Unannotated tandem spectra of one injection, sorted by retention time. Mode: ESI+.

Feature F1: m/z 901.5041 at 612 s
<moz>93.0679 117.0885 159.0375 184.0656 199.1661 227.1155 234.1748 262.2433 291.1808 307.2669 309.2777 314.0608 333.2881 334.2387 337.1011 338.1154 365.1262 419.2607 438.2718 475.3665 491.1208 495.1557 527.2993 589.5135 589.7256 590.5177 605.4504 803.3732 828.4205 858.5845 897.6010 897.6627 898.6604 899.0909 899.6611 901.5065</moz>
<rel>490 635 411 341 694 374 403 453 507 910 349 357 432 436 7769 594 577 499 345 357 353 420 357 1870 366 856 378 432 461 391 528 918 1010 499 1060 10000</rel>

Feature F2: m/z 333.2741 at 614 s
<moz>91.0486 105.0294 105.0554 106.0338 107.0307 149.0571 149.1208 150.0610 240.2747 331.2120</moz>
<rel>812 10000 717 1045 743 8267 976 3618 1209 579</rel>

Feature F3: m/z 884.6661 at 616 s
<moz>227.1985 228.1996 271.2224 884.6653</moz>
<rel>10000 1245 280 1578</rel>

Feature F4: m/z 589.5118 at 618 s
<moz>77.0318 93.0671 95.0768 99.0733 119.0787 123.1151 125.0944 131.0823 150.0612 161.1313 163.1487 176.1121 217.1176 229.2139 247.2384 262.2546 265.2463 277.1405 280.2747 285.2395 305.1690 307.2256 309.3148 314.2740 319.2202 320.2211 333.2767 334.2708 335.2603 387.3057 416.3515 458.2121 573.3369 587.4266 587.5598 589.5138</moz>
<rel>457 411 378 313 306 475 407 445 347 359 396 392 392 309 404 641 472 672 340 789 547 442 340 317 513 343 2415 891 309 321 407 355 309 604 490 10000</rel>

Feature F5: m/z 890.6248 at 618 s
<moz>172.1174 175.1321 207.1501 219.1368 227.1990 228.2023 229.2028 240.9616 253.1817 283.2688 307.2627 316.2478 325.1590 326.8717 413.3837 421.1918 540.2391 559.3168 562.3811 576.5390 577.2820 601.4373 690.6357 723.5037 740.5432 778.9615 886.6096 886.6759 887.4930 887.6249 887.7332 888.5086 888.6075 888.6635 888.7051 890.6255</moz>
<rel>96 136 155 148 795 980 525 104 131 97 102 162 108 109 133 102 95 120 99 115 103 108 97 97 107 101 130 381 101 200 105 119 173 121 135 10000</rel>

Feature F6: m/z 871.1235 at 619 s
<moz>99.0768 101.0923 115.0711 117.0871 118.0907 157.1178 175.1301 186.1203 215.1434 227.1980 228.1993 233.1719 244.1642 270.7081 273.1867 291.2150 302.2010 302.7034 309.2210 328.7470 349.2575 360.2440 389.2565 407.2936 447.2933 448.2876 505.3343 506.3382 523.3845 621.4189 708.6530 737.5070 795.5388 868.6544 869.1472 871.1258</moz>
<rel>2465 1709 2493 5068 2007 3962 10000 5435 5508 5571 1587 8950 1615 1501 2465 4849 2766 1572 1562 1464 2871 1534 2115 2537 4773 1544 2964 2275 1591 2389 2664 3904 2050 4924 3191 9678</rel>

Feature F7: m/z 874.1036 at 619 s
<moz>99.0740 115.0713 117.0856 157.1189 159.1373 175.1315 186.1194 215.1445 233.1753 244.1650 273.1826 302.2148 331.1956 389.2535 429.2779 447.2928 505.3279 563.3776 564.3806 621.4164 622.4191 677.4459 679.4727 680.4548 735.4849 737.5049 738.4988 795.5485 851.5718 853.5651 854.5924 870.6251 871.1243 871.6221 872.1320 874.1012</moz>
<rel>456 616 1530 1066 465 1073 1393 1437 605 1616 1380 674 511 1669 467 1477 1772 2002 755 1798 739 579 1472 662 553 741 577 1066 467 594 612 509 1843 4156 2316 10000</rel>

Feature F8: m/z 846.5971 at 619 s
<moz>227.1983 228.2026 229.2009 842.6460 843.6497 844.5735 845.0876 846.5997</moz>
<rel>798 795 201 113 190 172 106 10000</rel>

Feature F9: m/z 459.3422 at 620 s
<moz>91.0544 187.1509 212.2329 216.0879 221.1940 223.1611 366.3983 445.2969 459.3444</moz>
<rel>1598 587 1492 635 731 693 1146 684 10000</rel>

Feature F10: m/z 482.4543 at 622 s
<moz>82.0610 224.2337 236.2348 237.2379 252.2661 254.2419 264.2655 265.2694 266.2708 282.2759 464.4396</moz>
<rel>366 273 3259 601 1436 720 10000 2023 257 1230 280</rel>

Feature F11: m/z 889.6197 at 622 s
<moz>115.0738 117.0907 127.0374 185.0840 199.0885 227.1998 228.2019 229.2036 233.1767 283.1526 299.1398 307.8632 365.1367 425.0361 529.5095 546.5154 547.3552 547.4031 549.3502 550.3516 552.2155 566.2851 606.4361 690.6175 691.6467 707.6299 871.5649 885.6679 886.0633 886.5919 886.6786 887.4985 887.6140 887.6760 888.0976 889.6189</moz>
<rel>305 672 276 412 325 1698 3008 302 321 328 282 331 299 363 380 548 328 409 295 331 367 321 279 383 273 276 286 740 354 545 704 695 536 558 334 10000</rel>

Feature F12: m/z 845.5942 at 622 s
<moz>227.1973 228.2011 229.2031 841.6384 842.6429 843.5850 843.6511 845.5941</moz>
<rel>1802 949 203 175 206 68 112 10000</rel>

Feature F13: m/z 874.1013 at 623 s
<moz>99.0752 115.0698 117.0870 157.1186 175.1303 186.1211 206.1364 215.1419 233.1713 244.1609 273.1866 291.2149 302.2031 331.2247 331.7299 360.2471 360.7493 389.2506 447.2903 448.2965 505.3327 563.3741 619.3971 621.4195 622.4213 679.4612 680.4594 737.4984 795.5433 853.5878 863.1035 870.6191 871.1199 871.6240 872.1265 874.1016</moz>
<rel>570 731 889 791 1989 3032 696 2356 1489 2507 2432 723 1811 702 705 671 448 961 1620 515 1595 1389 445 1129 590 1247 501 902 650 488 505 538 3872 5620 2749 10000</rel>

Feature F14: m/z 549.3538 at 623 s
<moz>107.0862 109.0959 115.0812 135.1119 165.0867 167.1420 194.0826 209.0630 222.0726 237.2262 239.1273 247.1635 252.2361 261.1412 261.1783 262.1428 263.1273 263.1529 268.0511 283.2639 312.2565 324.2831 329.2342 355.2833 377.2956 377.3292 393.2994 427.3102 478.4017 501.3867 546.3992 547.3614 547.4039 547.4276 547.4937 549.3544</moz>
<rel>686 620 583 403 1204 529 361 578 554 951 2142 529 487 1221 367 854 800 758 583 391 812 343 397 529 367 421 728 710 355 439 867 740 1510 1637 355 10000</rel>

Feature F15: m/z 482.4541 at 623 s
<moz>93.0742 109.0950 113.0902 129.0488 135.0411 135.1112 187.1335 219.2044 236.2342 252.2654 254.2481 264.2649 264.3146 265.2662 266.2698 282.2762 283.2812 327.1758 337.0990 338.2782 427.3749 479.4062 480.5597</moz>
<rel>475 269 361 428 395 336 407 542 1617 1785 265 10000 298 1528 323 1697 836 332 273 273 260 307 239</rel>

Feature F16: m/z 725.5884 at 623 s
<moz>109.0595 133.0795 141.1267 145.9979 165.0867 171.1380 197.1375 199.1679 200.1698 233.1846 278.1550 283.2622 284.2637 285.2603 291.1913 316.2205 341.2059 355.3274 383.2088 389.2486 414.2934 457.2513 467.3803 468.2917 497.3183 545.5029 563.3610 589.4825 621.4142 690.9962 691.4534 721.5425 722.5352 723.4893 723.5586 725.5883</moz>
<rel>254 357 183 181 245 227 187 776 185 177 245 917 465 342 344 238 198 192 179 309 329 198 198 231 247 199 210 269 254 201 179 203 386 311 549 10000</rel>

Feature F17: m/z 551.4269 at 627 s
<moz>107.0779 107.0999 113.1192 123.1132 135.1201 137.1176 139.1038 145.0949 149.1679 153.0911 170.1657 208.2126 241.1178 247.2499 253.1130 351.2542 351.2919 351.7908 352.2565 355.2744 364.1634 365.1834 379.2790 380.2781 380.3221 382.3467 441.2176 497.2874 498.2827 536.5269 548.4048 549.3328 549.4061 549.4576 549.4995 551.4244</moz>
<rel>656 435 475 887 509 526 571 571 379 554 560 571 645 390 526 1566 458 362 910 599 887 554 4229 486 543 446 503 1968 543 582 531 441 645 995 407 10000</rel>

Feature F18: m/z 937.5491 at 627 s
<moz>115.0701 175.0931 177.1380 182.0522 185.1125 195.1384 272.2641 275.1442 279.2320 307.2568 328.2929 335.3049 349.2491 350.0278 393.3541 395.0178 396.0229 413.0305 441.2837 443.3780 469.0933 471.2842 540.2740 601.2175 679.5034 734.4278 767.4208 820.0074 881.4758 882.5173 934.6267 935.4389 935.5359 935.6533 935.7554 937.5477</moz>
<rel>121 91 107 93 102 94 144 108 134 239 92 102 105 93 114 130 219 109 91 100 110 95 115 100 123 109 159 107 101 104 218 110 3044 311 101 10000</rel>

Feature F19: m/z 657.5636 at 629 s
<moz>95.0816 97.0621 109.0963 121.1236 128.1119 135.1130 163.1407 165.0876 177.1136 189.1567 209.1439 247.2467 265.2177 265.2481 271.1579 301.2078 309.2755 311.3010 319.1735 319.2189 339.2851 340.2880 345.2370 355.0844 355.2806 375.2370 376.2531 401.2445 402.2196 589.4742 590.4744 603.5287 604.5419 654.5374 655.4166 655.4871</moz>
<rel>657 453 343 308 305 350 305 292 298 298 379 492 395 894 334 564 376 745 308 596 10000 1342 324 337 1043 645 359 321 331 1075 784 2167 1150 942 392 3469</rel>

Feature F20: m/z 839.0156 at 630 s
<moz>117.0863 133.0843 157.1174 183.2075 203.0887 213.1661 227.1976 232.1276 233.1800 243.9461 254.1378 276.1516 309.2248 309.2489 309.2762 310.2799 359.2822 371.2259 421.3166 465.3373 505.3448 513.3879 525.4230 552.4000 557.4291 558.4092 655.3437 820.6002 834.7411 835.6025 835.7030 836.0385 836.5342 836.7009 837.0438 839.0161</moz>
<rel>539 713 722 998 522 543 4488 565 569 735 548 510 1171 896 3028 964 1087 671 879 505 582 1164 505 607 815 552 505 569 654 1138 4501 2280 2122 2097 938 10000</rel>

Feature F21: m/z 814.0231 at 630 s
<moz>89.0564 117.0850 133.0830 177.1099 188.0993 221.1409 232.1310 233.1705 249.1078 254.1420 279.1231 283.2593 293.1362 295.6871 326.1624 365.1333 513.3926 514.3914 557.4150 558.4178 559.4338 590.3317 601.4484 634.5685 652.5841 653.5897 804.0479 806.0095 810.5937 810.6369 810.6930 811.5488 811.5959 811.6397 812.0510 814.0214</moz>
<rel>2031 1443 1769 5202 1863 1752 1618 1340 3465 2951 1293 1468 2817 1475 1348 1713 10000 6328 7291 3085 2817 1856 1443 1792 6996 3505 1348 1650 1325 1611 2610 5022 4402 3593 7726 9807</rel>

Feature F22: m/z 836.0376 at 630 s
<moz>115.0701 117.0860 133.0810 149.0939 175.1273 177.1084 227.1935 233.1082 233.1674 273.2486 293.1316 298.1825 309.2756 310.2745 359.2745 397.2404 513.3873 514.4028 515.4040 519.4204 520.4036 557.4173 558.4130 609.8812 612.3292 635.5733 652.5880 653.5822 825.0427 826.0455 828.0157 833.4824 833.5549 833.6125 834.0627 836.0489</moz>
<rel>1509 2690 4031 1575 1163 2401 1706 1256 1453 1181 1237 1247 10000 2793 1265 1322 5673 1996 1200 1209 1369 5091 2690 1350 1509 1219 2981 2877 1293 1191 1453 2241 3863 1866 2381 5354</rel>

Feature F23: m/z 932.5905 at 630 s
<moz>117.0846 337.1010 338.1090 365.1400 366.1366 393.0090 395.0240 396.0245 397.0287 411.0101 413.0348 414.0357 415.0467 419.2496 467.0763 469.0971 470.0943 471.1004 523.1474 524.1428 525.1561 526.1625 581.2167 582.2250 589.5124 599.2319 615.5217 616.5355 653.2690 655.2935 656.2916 711.3570 712.3578 767.4213 841.4901 842.4923</moz>
<rel>865 4868 931 2803 1549 1263 9321 785 862 1012 9385 1193 831 635 2073 6753 2146 642 1947 708 10000 3633 3489 1528 917 1542 1874 883 743 3352 1588 2135 872 904 3115 1675</rel>

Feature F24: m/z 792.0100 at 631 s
<moz>113.0565 117.0881 133.0821 149.0921 175.0924 177.1089 183.2079 188.0991 210.1124 227.1971 232.1272 233.0974 243.1457 249.1080 254.1395 265.1620 276.1519 293.1364 309.1873 309.2755 310.2780 327.1953 513.3905 514.3940 557.4164 558.4158 568.8106 689.4960 781.5139 783.4985 789.5344 789.6153 790.0316 792.0117</moz>
<rel>470 837 1541 490 520 1659 505 1164 1082 2780 865 511 507 1135 985 542 492 1008 524 10000 1618 431 4603 1719 2953 691 408 462 460 431 2547 1698 1707 4721</rel>

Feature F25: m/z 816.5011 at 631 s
<moz>133.0809 158.9599 188.0978 191.1043 210.1119 226.9488 232.1284 249.1122 293.1367 304.1512 320.6754 333.2433 335.3000 337.1066 391.2421 453.3258 510.3308 513.3922 514.4023 557.4059 558.4178 568.2960 590.3244 634.5765 635.5749 636.5781 652.5838 653.5812 654.5768 752.3597 786.4038 813.6316 814.0226 814.5320 814.6367 816.4996</moz>
<rel>465 410 630 352 673 909 428 505 869 385 352 358 401 410 327 352 355 1153 572 1414 364 340 547 1355 382 459 3469 865 352 352 349 4243 3528 1582 4351 10000</rel>

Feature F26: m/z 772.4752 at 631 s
<moz>133.0821 149.0908 163.1029 166.0846 177.1071 188.1013 199.1705 210.1146 232.1254 249.1089 254.1386 283.1714 293.1348 294.1389 298.1653 299.0586 365.1344 371.0982 392.2019 444.2962 513.3924 514.3927 515.3973 557.4175 558.4188 701.3894 745.4108 762.0023 762.4789 768.5250 769.6138 769.9975 770.0864 770.4999 770.6175 772.4762</moz>
<rel>880 736 249 388 211 385 269 380 513 756 498 372 693 260 492 312 259 321 235 213 2305 1057 439 982 694 317 526 249 259 280 4099 2812 213 2360 2512 10000</rel>

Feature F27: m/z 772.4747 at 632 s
<moz>133.0807 144.0703 149.0910 177.1118 188.0991 189.1006 210.1122 223.1389 232.1254 249.1093 254.1378 276.1532 283.1789 293.1376 298.1654 320.1744 327.1980 337.1056 396.3643 414.2061 513.3900 514.3958 546.2884 557.4193 558.4205 689.5016 701.3930 745.4147 762.0004 762.4830 769.0266 769.6120 769.9977 770.4958 770.6231 772.4744</moz>
<rel>334 141 257 202 218 148 408 136 328 265 246 137 226 589 178 221 133 169 167 133 1511 770 134 1100 285 148 157 231 286 323 186 2100 1260 1144 1509 10000</rel>

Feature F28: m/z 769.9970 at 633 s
<moz>133.0824 134.0867 149.0894 166.0884 177.1092 188.0998 210.1142 221.1374 232.1259 249.1095 254.1377 276.1509 283.1728 284.2733 293.1352 327.2044 513.3919 514.3937 515.4006 544.3182 546.2930 557.4189 558.4251 559.4286 745.4170 759.0103 761.4835 761.9937 766.6646 767.5311 767.5957 767.6531 768.0120 769.9990</moz>
<rel>3188 712 957 807 3289 1591 1666 855 813 3074 999 1082 1441 756 4638 1384 10000 3576 1193 697 954 5872 2479 849 679 792 1146 694 1492 2653 1327 721 2761 6596</rel>

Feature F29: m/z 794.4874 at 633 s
<moz>108.0793 117.0888 133.0830 175.1265 177.1123 188.0961 195.1456 221.1351 227.1993 239.1421 243.1176 254.1393 271.2223 276.1550 296.1809 309.2751 310.2778 320.6748 337.1038 513.3944 514.4012 557.4182 558.4305 559.4323 592.4511 616.4564 729.4901 774.7369 783.5005 790.6700 791.6116 791.6799 792.0081 792.5157 792.6812 794.4907</moz>
<rel>244 320 681 506 301 243 239 345 2411 296 301 688 252 307 243 5430 1003 290 861 1304 375 722 279 239 334 406 334 252 400 3076 459 4182 792 1304 2341 10000</rel>

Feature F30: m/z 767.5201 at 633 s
<moz>89.0544 133.0813 149.0908 166.0847 175.0992 177.1097 210.1120 219.1153 221.1368 227.1949 232.1202 243.1495 249.1092 250.1122 254.1396 271.2579 283.2607 284.2609 293.1372 397.2407 444.2991 513.3929 514.3889 515.4033 557.4196 558.4356 645.4816 701.3878 713.5533 745.4167 761.4816 764.6600 765.5768 765.6631 767.5258</moz>
<rel>497 2206 1188 901 506 2367 1185 538 462 529 875 524 1414 565 1573 494 10000 2247 1904 576 573 7349 2532 535 4678 928 570 465 474 556 1115 5806 1425 5703 1720</rel>

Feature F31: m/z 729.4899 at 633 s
<moz>133.0867 147.1199 149.0938 150.0958 166.0844 173.1337 185.1345 188.1072 201.1767 215.0880 245.1173 249.1103 281.2507 293.1349 293.2115 294.2335 309.2708 330.2172 338.1583 348.1847 364.2469 513.3940 514.3810 557.4223 558.4203 595.7907 657.3697 701.4056 725.5909 726.5296 726.5913 727.4520 727.5211 727.5967 727.9618 729.4881</moz>
<rel>126 147 525 130 135 105 107 124 132 117 100 179 129 403 112 106 100 100 108 104 117 162 125 170 182 111 143 129 1543 126 2015 129 241 1101 118 10000</rel>

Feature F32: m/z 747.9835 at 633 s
<moz>131.0665 133.0809 149.0909 166.0852 175.0939 177.1078 188.0999 210.1136 221.1360 227.1980 232.1266 249.1101 254.1388 265.1618 276.1528 283.1713 293.1361 298.1646 309.2760 310.2780 311.2908 513.3911 514.3985 524.2810 557.4188 558.4172 601.4470 615.4915 736.9885 739.4745 745.4995 745.5767 746.0092 747.9844</moz>
<rel>448 1639 1128 529 388 1899 504 900 916 10000 399 1013 603 484 566 438 1757 358 8799 1460 1056 4189 1482 378 2002 916 470 566 450 536 1498 620 844 2333</rel>

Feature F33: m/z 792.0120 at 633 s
<moz>89.0552 117.0876 133.0812 177.1074 210.1164 221.1335 237.1912 249.1104 283.1699 290.1396 293.1367 309.2763 310.2783 311.2861 315.2852 337.1075 353.3017 359.2672 436.7731 513.3879 514.4072 515.3926 557.3102 557.4230 566.3240 591.4402 601.4456 657.3877 773.6500 781.0546 788.5861 789.5312 789.6290 790.0219 792.0101</moz>
<rel>577 321 666 274 321 403 235 278 311 409 846 10000 2385 274 336 1110 502 266 252 1877 325 307 285 1275 434 287 342 240 297 254 555 1462 1285 754 1433</rel>

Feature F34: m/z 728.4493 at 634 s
<moz>133.0824 133.1201 149.0949 166.0861 188.1000 191.1059 199.1607 210.1131 232.1307 249.1082 254.1363 265.1623 276.1518 282.1340 283.1783 293.1403 293.2157 304.1462 307.2624 309.1839 337.1081 385.2078 502.2597 503.2692 513.3884 514.3925 515.4045 557.4200 558.4169 589.4695 657.3649 725.5883 725.9688 726.4717 726.5931 728.4501</moz>
<rel>179 127 401 411 397 126 133 352 226 350 256 168 152 152 131 646 128 141 149 140 128 150 170 134 1359 372 146 596 276 129 127 4980 693 1017 3496 10000</rel>

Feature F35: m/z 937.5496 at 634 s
<moz>115.0721 117.0881 147.1142 159.1339 165.0866 169.1203 173.1126 177.1185 215.1380 233.1788 265.1646 273.1880 289.2438 307.2631 309.2592 371.2305 395.0188 396.0206 397.0493 413.0288 417.2667 469.0945 483.3628 525.1622 526.1545 712.3632 750.4700 751.4711 795.5406 798.5630 881.4813 902.6208 903.6323 933.6284 935.5323 937.5480</moz>
<rel>143 157 140 93 131 100 97 96 125 138 95 97 103 541 101 105 210 136 93 405 93 202 107 184 165 117 96 153 96 94 95 154 98 109 897 10000</rel>

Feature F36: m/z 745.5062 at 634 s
<moz>117.0873 133.0824 149.0923 166.0866 175.1271 177.1100 188.0983 215.0935 221.1354 232.1277 247.0956 249.1134 254.1428 265.1617 276.1544 283.1694 293.1356 298.1620 309.2771 310.2834 397.2362 513.3936 514.3918 521.7924 524.7904 557.4178 558.4171 696.4387 736.9911 739.4651 739.9772 740.4692 741.5816 742.5870 743.5706 745.5078</moz>
<rel>551 2551 1247 839 508 1370 760 520 669 1307 543 1626 493 785 584 942 2129 532 10000 2355 785 9248 1733 569 578 3906 1531 493 694 540 574 619 980 557 746 1879</rel>

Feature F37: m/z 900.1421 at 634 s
<moz>101.0926 115.0703 117.0871 157.1201 159.1350 175.1286 186.1199 215.1552 233.1729 235.1533 262.1950 264.1773 273.1850 291.2129 302.2055 331.2198 349.2605 367.2726 389.2493 425.3118 445.2788 447.2947 465.3392 505.3339 541.3915 558.4190 563.3699 616.4689 621.4182 679.4532 732.5575 737.5081 853.5999 897.6661 898.1760 900.1468</moz>
<rel>925 858 3701 4023 1356 3904 1962 1738 5605 889 1323 1080 2866 1798 1160 1009 1807 925 1531 1240 1105 1200 1085 969 858 1005 1631 1279 1416 1105 1045 1622 1049 4180 2145 10000</rel>

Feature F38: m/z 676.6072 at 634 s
<moz>177.1074 199.1545 274.1855 283.2601 284.2656 285.2699 291.1909 309.2759 337.1026 338.1065 355.2624 356.2646 357.2758 365.0957 365.1351 366.1355 673.4999 674.4924 676.6171</moz>
<rel>200 204 211 10000 2144 233 208 240 3105 648 444 523 253 342 3809 704 492 341 302</rel>

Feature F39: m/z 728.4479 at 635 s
<moz>133.0820 144.0718 149.0924 150.0948 166.0855 177.1093 188.0995 199.1661 210.1118 249.1090 253.1335 254.1335 283.1718 293.1359 327.1996 413.3763 501.7514 502.7610 513.3911 514.3920 557.4186 558.4155 559.4286 613.3340 657.3651 658.3665 701.3982 717.4639 717.9573 724.5991 725.5860 725.9645 726.4694 726.5916 728.4475</moz>
<rel>269 123 166 111 395 258 548 109 158 456 146 106 240 571 122 102 98 120 1523 546 570 383 165 142 164 99 134 136 148 102 3103 792 996 1924 10000</rel>

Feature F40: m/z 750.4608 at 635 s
<moz>89.0549 133.0804 144.0729 149.0953 166.0862 177.1086 210.1137 227.1978 228.2015 232.1348 249.1105 254.1391 271.2202 276.1454 283.1806 293.1359 309.2763 310.2805 311.2902 339.2797 359.2834 441.3618 513.3975 514.3984 549.4312 557.4227 558.4221 615.4910 616.4973 746.6434 747.5722 747.6491 747.9826 748.4882 748.6527 750.4615</moz>
<rel>193 363 253 266 285 247 862 6704 878 283 817 381 224 228 349 504 2230 724 685 192 404 186 880 499 209 316 516 281 252 1509 211 1063 1329 866 573 10000</rel>

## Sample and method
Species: Homo sapiens
Mass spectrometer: maXis
Study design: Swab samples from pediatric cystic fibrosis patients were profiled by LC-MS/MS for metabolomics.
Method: maXis LC-MS/MS
Clinical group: pediatric cystic fibrosis
Title: Pediatric CF samples
Repository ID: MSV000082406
